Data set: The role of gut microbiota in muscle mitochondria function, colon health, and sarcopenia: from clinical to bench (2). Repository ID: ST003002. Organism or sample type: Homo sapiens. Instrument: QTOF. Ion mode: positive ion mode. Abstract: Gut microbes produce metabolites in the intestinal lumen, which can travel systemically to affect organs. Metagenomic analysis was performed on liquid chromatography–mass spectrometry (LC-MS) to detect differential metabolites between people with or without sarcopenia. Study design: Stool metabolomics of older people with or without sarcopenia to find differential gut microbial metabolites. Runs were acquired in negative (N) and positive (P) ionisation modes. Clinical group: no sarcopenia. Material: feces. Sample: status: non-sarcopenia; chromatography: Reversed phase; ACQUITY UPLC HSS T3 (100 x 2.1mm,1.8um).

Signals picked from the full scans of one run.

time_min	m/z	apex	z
9.78	501.318	4.5e2	-
9.78	400.342	3.2e2	-
9.79	428.373	1.5e3	1
9.79	353.269	1.0e3	-
9.79	503.333	7.0e2	-
9.79	185.115	4.7e2	-
9.79	409.256	2.9e2	-
9.81	487.339	7.5e2	-
9.81	364.332	5.8e2	-
9.81	615.458	3.3e2	-
9.82	286.274	5.0e2	-
9.82	471.308	4.6e2	-
9.83	382.295	4.7e2	-
9.83	717.386	3.1e2	-
9.84	265.252	1.4e3	-
9.84	501.355	6.3e2	-
9.84	517.349	5.9e2	-
9.84	420.308	4.9e2	-
9.84	529.349	4.3e2	-
9.84	393.297	3.9e2	-
9.84	499.338	3.4e2	-
9.85	445.163	1.7e3	-
9.85	645.502	1.3e3	1
9.85	352.246	1.2e3	-
9.85	345.237	9.8e2	-
9.85	427.245	8.7e2	-
9.85	705.435	8.4e2	-
9.85	639.485	5.1e2	-
9.85	467.311	4.1e2	-
9.85	365.194	4.0e2	-
9.86	372.290	1.5e3	1
9.86	445.303	6.1e2	-
9.86	433.302	5.8e2	-
9.86	466.304	3.8e2	-
9.86	623.510	3.3e2	-
9.87	592.372	3.6e2	-
9.87	80.948	3.6e2	-
9.89	344.280	1.4e3	-
9.89	454.389	3.2e2	-
9.90	433.331	6.0e2	-
9.91	444.311	5.3e2	-
9.91	448.343	4.0e2	-
9.92	414.358	1.1e3	-
9.92	396.347	6.4e2	-
9.92	470.325	5.2e2	-
9.92	95.085	3.4e2	-
9.92	81.070	3.7e2	-
9.92	610.418	3.1e2	-
9.93	457.291	8.9e2	-
9.93	287.236	3.8e2	-
9.93	330.297	2.9e2	-
9.94	130.108	5.2e2	-
9.94	417.298	3.6e2	-
9.94	372.286	3.6e2	-
9.95	375.251	4.5e2	-
9.95	732.545	2.3e2	-
9.97	589.301	4.3e2	-
9.97	719.402	8.0e2	1
9.97	297.242	4.1e2	-
9.97	553.280	3.9e2	-
9.98	427.245	1.2e3	-
9.98	390.276	6.1e2	-
9.99	87.044	1.3e3	-
9.99	688.519	5.0e2	-
9.99	412.258	3.5e2	-
9.99	80.948	3.2e2	-
9.99	229.140	3.1e2	-
10.00	338.269	7.0e2	-
10.00	130.159	4.4e2	-
10.00	305.245	4.3e2	-
10.00	319.224	4.3e2	-
10.00	98.975	4.3e2	-
10.01	461.362	2.5e2	-
10.02	644.493	8.3e2	-
10.02	104.993	5.0e2	-
10.02	279.232	3.5e2	-
10.02	347.220	6.4e2	-
10.02	529.889	4.2e2	-
10.03	610.182	3.8e2	-
10.03	163.132	3.8e2	-
10.03	342.264	3.4e2	-
10.04	377.315	2.8e2	-
10.05	600.467	1.1e3	1
10.05	399.299	3.7e2	-
10.05	158.964	3.0e2	-
10.06	368.352	5.4e2	-
10.06	441.261	4.7e2	-
10.06	419.279	3.4e2	-
10.06	433.330	5.0e2	-
10.06	605.422	3.4e2	-
10.07	344.226	3.8e2	-
10.08	363.287	4.9e2	-
10.08	557.445	4.7e2	-
10.09	641.471	9.1e2	1
10.09	396.287	6.6e2	-
10.09	316.285	5.0e2	-
10.09	323.294	4.3e2	-
10.10	429.344	1.5e3	1
10.10	663.451	3.4e2	-
10.11	407.363	1.6e3	1
10.11	378.336	9.0e2	-
10.11	561.397	5.6e2	-
10.11	400.319	5.4e2	-
10.11	355.282	3.1e2	-
10.11	455.332	3.0e2	-
10.11	471.309	3.4e2	-
10.12	517.370	7.1e2	-
10.12	382.237	4.7e2	-
10.12	307.228	4.6e2	-
10.12	329.210	4.4e2	-
10.12	466.352	4.2e2	-
10.12	158.964	3.3e2	-
10.13	548.402	7.3e2	1
10.15	486.326	5.9e2	-
10.15	107.967	5.3e2	-
10.16	473.344	1.1e3	-
10.16	228.129	3.8e2	-
10.17	305.245	4.5e2	-
10.18	195.122	3.1e2	-
10.18	408.375	2.9e2	-
10.19	429.319	1.7e3	1
10.19	441.372	7.2e2	-
10.19	425.341	2.8e2	-
10.20	701.392	1.3e3	1
10.20	741.384	5.5e2	-
10.20	229.141	3.2e2	-
10.20	319.224	3.2e2	-
10.21	385.292	1.0e3	-
10.21	341.266	6.1e2	-
10.21	425.366	5.0e2	-
10.21	104.993	3.7e2	-
10.21	207.159	2.7e2	-
10.21	443.351	1.1e3	-
10.21	380.337	8.9e2	-
10.22	205.143	6.0e2	-
10.22	80.948	3.2e2	-
10.23	461.362	8.0e2	1
10.23	297.242	3.4e2	-
10.24	352.285	1.4e3	-
10.24	264.232	8.5e2	-
10.24	610.183	6.3e2	1
10.25	426.357	2.6e2	-
10.26	395.256	7.6e2	-
10.26	574.318	6.1e2	-
10.26	373.274	3.6e2	-
10.26	482.404	3.3e2	-
10.27	293.247	7.9e2	-
10.29	570.456	2.9e2	-
10.30	372.288	2.7e2	-
10.31	163.133	4.4e2	-
10.31	228.129	3.5e2	-
10.33	448.354	7.9e2	-
10.34	431.351	1.6e3	1
10.34	419.315	1.1e3	1
10.34	469.328	1.0e3	-
10.34	336.326	9.2e2	-
10.34	429.333	8.1e2	-
10.34	263.237	5.5e2	-
10.34	387.289	5.2e2	-
10.35	295.242	9.8e2	-
10.35	376.318	7.6e2	-
10.35	471.343	5.7e2	-
10.35	470.333	5.6e2	-
10.36	552.436	6.7e2	-
10.36	457.272	3.5e2	-
10.36	574.418	1.2e3	1
10.36	486.326	3.7e2	-
10.39	337.273	1.1e3	-
10.39	403.283	6.2e2	-
10.39	393.240	4.4e2	-
10.39	481.363	2.9e2	-
10.40	355.284	1.6e3	1
10.40	426.273	9.6e2	1
10.40	404.290	5.5e2	-
10.41	443.358	1.1e3	-
10.42	531.365	7.0e2	-
10.42	421.378	5.1e2	-
10.42	467.349	4.4e2	-
10.42	409.343	2.6e2	-
10.43	350.305	4.8e2	-
10.44	538.386	5.3e2	-
10.45	185.115	6.2e2	-
10.45	87.044	5.1e2	-
10.45	427.357	4.6e2	-
10.45	445.331	4.2e2	-
10.46	400.282	1.2e3	1
10.46	227.126	9.3e2	-
10.46	424.363	4.8e2	-
10.46	570.456	2.7e2	-
10.46	550.257	1.0e3	1
10.46	610.183	5.2e2	-
10.46	279.232	4.8e2	-
10.46	461.363	4.1e2	-
10.46	719.402	4.0e2	-
10.46	459.346	3.8e2	-
10.46	314.268	3.5e2	-
10.46	611.184	3.4e2	-
10.46	295.227	2.5e2	-
10.47	392.315	1.6e3	1
10.47	280.263	9.5e2	-
